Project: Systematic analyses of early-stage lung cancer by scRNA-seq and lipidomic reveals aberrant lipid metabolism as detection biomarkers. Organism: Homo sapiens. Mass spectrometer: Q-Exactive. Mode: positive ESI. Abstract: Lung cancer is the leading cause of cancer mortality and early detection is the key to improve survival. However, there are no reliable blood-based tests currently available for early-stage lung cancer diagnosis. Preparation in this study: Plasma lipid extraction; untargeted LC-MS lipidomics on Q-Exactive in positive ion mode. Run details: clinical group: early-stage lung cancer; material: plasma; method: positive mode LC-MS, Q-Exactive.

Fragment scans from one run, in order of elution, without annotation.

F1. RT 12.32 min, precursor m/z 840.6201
'783.5742' '5', '782.5715' '16', '185.0776' '2', '184.0739' '100', '125.0002' '9', '86.0972' '15', '60.0816' '3'

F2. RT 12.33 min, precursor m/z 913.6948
'783.5760' '6', '782.5701' '18', '185.0774' '3', '184.0738' '100', '125.0003' '9', '86.0972' '16'

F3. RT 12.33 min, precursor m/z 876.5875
'876.5843' '8', '185.0772' '4', '184.0738' '100', '125.0002' '11', '86.0972' '20'

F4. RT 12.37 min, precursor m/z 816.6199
'759.5739' '4', '758.5709' '12', '185.0773' '3', '184.0737' '100', '125.0002' '9', '86.0972' '17', '60.0817' '3'

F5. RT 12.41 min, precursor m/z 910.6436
'853.5950' '7', '852.5888' '19', '185.0774' '4', '184.0738' '100', '125.0003' '8', '91.9296' '5', '86.0972' '16'

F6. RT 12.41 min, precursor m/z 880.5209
'880.5203' '4', '808.5842' '3', '603.5333' '3', '185.0773' '7', '184.0739' '100', '146.9821' '3', '125.0003' '12', '91.9286' '3', '86.0972' '22'

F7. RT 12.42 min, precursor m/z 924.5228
'924.5256' '14', '185.0774' '5', '184.0738' '100', '125.0003' '11', '86.0972' '18'

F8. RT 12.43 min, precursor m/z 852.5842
'852.5896' '11', '185.0773' '3', '184.0739' '100', '125.0002' '9', '86.0972' '18', '60.0817' '3'

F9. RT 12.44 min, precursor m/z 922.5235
'922.5273' '14', '185.0775' '3', '184.0739' '100', '125.0003' '11', '86.0973' '18'

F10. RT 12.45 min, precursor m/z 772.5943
'772.5867' '13', '199.0929' '3', '198.0896' '100', '185.0773' '4', '184.0739' '29', '139.0159' '23', '125.0002' '3', '86.0972' '27', '60.0817' '5'

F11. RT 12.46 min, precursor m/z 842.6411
'785.5902' '3', '784.5860' '12', '185.0773' '4', '184.0738' '100', '125.0003' '10', '86.0972' '18', '60.0817' '3'

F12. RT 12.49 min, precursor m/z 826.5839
'826.5768' '10', '185.0775' '4', '184.0739' '100', '125.0003' '8', '91.9320' '2', '86.0972' '19', '60.0817' '4'

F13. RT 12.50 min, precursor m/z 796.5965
'796.5956' '7', '737.4554' '2', '185.0775' '5', '184.0739' '100', '162.9561' '3', '125.0003' '11', '86.0972' '25', '71.0739' '2', '60.0817' '4'

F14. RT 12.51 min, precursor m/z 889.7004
'759.5771' '5', '758.5710' '15', '629.5526' '2', '185.0773' '3', '184.0739' '100', '125.0002' '11', '91.9318' '3', '86.0973' '18'

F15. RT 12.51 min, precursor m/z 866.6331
'809.5916' '4', '808.5805' '8', '185.0774' '5', '184.0739' '100', '125.0004' '10', '86.0972' '17', '60.0817' '4'

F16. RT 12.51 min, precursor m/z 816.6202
'759.5752' '5', '758.5706' '17', '185.0774' '2', '184.0739' '100', '125.0003' '8', '86.0973' '15', '60.0817' '3'

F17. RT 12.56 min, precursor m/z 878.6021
'878.6061' '5', '578.5212' '2', '185.0775' '7', '184.0738' '100', '125.0004' '12', '86.0972' '17'

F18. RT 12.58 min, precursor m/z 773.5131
'407.2737' '2', '405.2767' '2', '198.0896' '8', '185.0772' '5', '184.0738' '100', '125.0003' '10', '95.0862' '2', '86.0972' '19', '81.0706' '2', '60.0817' '3'

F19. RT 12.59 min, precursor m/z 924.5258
'924.5262' '16', '185.0773' '5', '184.0738' '100', '125.0003' '12', '86.0972' '19'

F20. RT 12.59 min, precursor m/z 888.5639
'831.5257' '6', '830.5258' '16', '758.5725' '2', '185.0774' '5', '184.0739' '100', '125.0003' '9', '91.9316' '2', '86.0972' '17'

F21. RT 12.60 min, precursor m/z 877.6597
'819.6070' '2', '818.6082' '2', '604.5380' '2', '603.5353' '4', '578.5232' '4', '577.5196' '6', '185.0773' '4', '184.0737' '100', '125.0002' '10', '86.0972' '17'

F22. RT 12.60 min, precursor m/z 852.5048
'852.5048' '6', '793.5909' '2', '597.4873' '5', '185.0774' '6', '184.0738' '100', '146.9821' '13', '125.0002' '10', '86.0972' '24', '71.0738' '3', '60.0817' '4'

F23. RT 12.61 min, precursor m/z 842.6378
'785.5893' '5', '784.5865' '14', '185.0772' '3', '184.0738' '100', '125.0003' '9', '86.0972' '17', '60.0817' '3'

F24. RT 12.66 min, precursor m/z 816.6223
'759.5753' '5', '758.5711' '14', '185.0775' '3', '184.0738' '100', '125.0003' '8', '86.0972' '15', '60.0818' '3'

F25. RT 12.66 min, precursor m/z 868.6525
'811.6048' '5', '810.6009' '15', '809.5868' '3', '185.0774' '5', '184.0738' '100', '125.0003' '9', '86.0972' '16'

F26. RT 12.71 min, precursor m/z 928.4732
'928.4771' '12', '185.0775' '6', '184.0739' '100', '125.0003' '12', '86.0972' '22', '71.0738' '2'

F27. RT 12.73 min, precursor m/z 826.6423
'769.5943' '5', '768.5909' '13', '185.0774' '3', '184.0738' '100', '125.0002' '8', '86.0972' '16', '60.0817' '3'

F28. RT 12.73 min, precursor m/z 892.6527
'835.6060' '7', '834.6026' '16', '185.0773' '3', '184.0737' '100', '125.0002' '9', '86.0971' '17'

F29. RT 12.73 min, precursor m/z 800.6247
'743.5790' '3', '742.5760' '10', '520.3422' '3', '385.2749' '2', '185.0775' '5', '184.0738' '100', '125.0003' '9', '86.0972' '16', '60.0817' '3'

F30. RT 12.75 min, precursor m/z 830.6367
'773.5901' '3', '772.5867' '11', '185.0771' '3', '184.0738' '100', '125.0003' '10', '86.0972' '17', '60.0817' '3'

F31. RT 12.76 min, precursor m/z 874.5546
'807.5671' '10', '806.5679' '23', '654.5801' '16', '623.5043' '11', '601.5162' '6', '184.0739' '100', '146.9822' '40', '125.0000' '10', '91.9334' '7', '86.0972' '45'

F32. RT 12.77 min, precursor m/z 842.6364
'785.5900' '5', '784.5867' '15', '185.0774' '4', '184.0739' '100', '125.0003' '9', '86.0972' '17', '60.0817' '4'

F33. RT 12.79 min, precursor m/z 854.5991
'854.6049' '9', '185.0775' '5', '184.0738' '100', '125.0003' '11', '86.0972' '19', '60.0817' '3'

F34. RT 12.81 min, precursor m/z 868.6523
'811.6066' '5', '810.6024' '14', '185.0777' '4', '184.0738' '100', '125.0003' '8', '86.0972' '16'

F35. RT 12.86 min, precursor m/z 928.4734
'928.4744' '12', '185.0772' '6', '184.0738' '100', '125.0003' '13', '86.0972' '21'

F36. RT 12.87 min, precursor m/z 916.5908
'859.5411' '4', '858.5363' '10', '857.5573' '3', '262.2540' '4', '185.0774' '6', '184.0738' '100', '125.0002' '11', '86.0972' '19'

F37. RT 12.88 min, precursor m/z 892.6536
'835.6044' '6', '834.6022' '16', '185.0775' '4', '184.0738' '100', '125.0003' '9', '86.0972' '18'

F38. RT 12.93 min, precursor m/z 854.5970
'854.6061' '9', '185.0774' '4', '184.0739' '100', '125.0003' '10', '86.0972' '16', '60.0817' '3'

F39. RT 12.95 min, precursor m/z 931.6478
'931.6478' '6', '185.0777' '4', '184.0739' '100', '125.0003' '10', '91.9318' '6', '86.0973' '15'

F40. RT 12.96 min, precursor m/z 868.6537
'811.6049' '5', '810.6031' '13', '185.0777' '3', '184.0738' '100', '125.0003' '8', '86.0972' '18'

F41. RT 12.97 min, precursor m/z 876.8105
'809.5818' '4', '808.5870' '8', '760.5883' '11', '185.0775' '2', '184.0740' '100', '146.9824' '10', '125.0001' '11', '86.0973' '18'

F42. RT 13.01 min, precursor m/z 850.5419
'783.5782' '3', '782.5704' '13', '568.3409' '4', '198.0895' '3', '185.0775' '8', '184.0739' '100', '146.9823' '16', '125.0003' '10', '86.0973' '25', '60.0817' '3'

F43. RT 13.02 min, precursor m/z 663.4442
'608.4005' '14', '607.3926' '54', '552.3358' '12', '551.3300' '44', '496.2697' '24', '495.2671' '100', '439.2040' '62', '383.1413' '55', '327.0786' '59', '57.0709' '21'

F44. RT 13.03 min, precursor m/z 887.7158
'787.5994' '5', '786.5999' '17', '185.0772' '5', '184.0739' '100', '125.0003' '11', '104.1077' '5', '91.9343' '3', '91.9280' '3', '86.0973' '19'

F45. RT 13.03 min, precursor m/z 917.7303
'899.6138' '2', '787.6100' '7', '786.6033' '20', '185.0777' '3', '184.0738' '100', '125.0004' '10', '104.1076' '2', '86.0972' '16'

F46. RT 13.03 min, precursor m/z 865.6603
'865.6550' '4', '185.0769' '4', '184.0739' '100', '125.0002' '11', '91.9331' '4', '86.0972' '19', '60.0816' '3'

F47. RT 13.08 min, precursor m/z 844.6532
'787.6061' '5', '786.6026' '17', '185.0776' '3', '184.0739' '100', '125.0003' '8', '86.0973' '16', '60.0817' '3'

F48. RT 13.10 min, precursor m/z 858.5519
'858.5547' '7', '185.0770' '5', '184.0739' '100', '146.9820' '3', '125.0003' '11', '91.9310' '2', '86.0972' '21', '60.0818' '4'

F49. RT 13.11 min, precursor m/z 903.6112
'886.6024' '2', '885.6038' '9', '787.6015' '4', '786.6049' '11', '682.6074' '3', '185.0768' '4', '184.0739' '100', '125.0002' '11', '104.1075' '4', '86.0972' '21'

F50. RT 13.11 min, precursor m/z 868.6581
'811.6045' '5', '810.6021' '14', '185.0773' '4', '184.0738' '100', '125.0003' '8', '86.0972' '14'

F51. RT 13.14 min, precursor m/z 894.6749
'837.6234' '6', '836.6174' '16', '185.0776' '3', '184.0739' '100', '125.0003' '9', '86.0973' '16'

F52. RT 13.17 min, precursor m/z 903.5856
'885.6072' '8', '835.6055' '10', '834.5944' '7', '786.6039' '7', '184.0739' '100', '146.9823' '14', '125.0001' '11', '104.1076' '4', '91.9300' '4', '86.0972' '24'

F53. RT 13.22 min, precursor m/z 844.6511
'787.6056' '5', '786.6024' '16', '185.0775' '2', '184.0738' '100', '125.0004' '7', '86.0972' '13', '60.0817' '2'

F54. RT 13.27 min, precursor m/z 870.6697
'813.6196' '6', '812.6175' '21', '185.0776' '3', '184.0738' '100', '125.0002' '10', '86.0972' '17'

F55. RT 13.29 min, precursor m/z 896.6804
'839.6364' '6', '838.6320' '14', '837.6230' '2', '185.0774' '5', '184.0738' '100', '125.0003' '9', '86.0972' '17'

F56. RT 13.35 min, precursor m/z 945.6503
'809.5886' '5', '602.5854' '5', '264.2700' '5', '262.2528' '8', '236.2379' '4', '185.0787' '4', '184.0739' '100', '146.9822' '6', '125.0004' '11', '86.0972' '20'

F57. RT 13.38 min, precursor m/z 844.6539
'787.6063' '4', '786.6029' '12', '185.0773' '3', '184.0738' '100', '125.0003' '7', '86.0972' '16', '60.0817' '3'

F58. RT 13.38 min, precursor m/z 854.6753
'797.6251' '6', '796.6232' '15', '185.0771' '3', '184.0738' '100', '125.0003' '7', '86.0972' '14', '60.0817' '3'

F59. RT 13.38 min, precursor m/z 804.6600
'747.6104' '5', '746.6080' '14', '185.0776' '3', '184.0738' '100', '125.0002' '6', '86.0972' '13', '60.0817' '3'

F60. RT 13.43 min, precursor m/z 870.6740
'813.6212' '5', '812.6176' '11', '185.0773' '4', '184.0738' '100', '146.9820' '3', '125.0003' '8', '86.0972' '16'
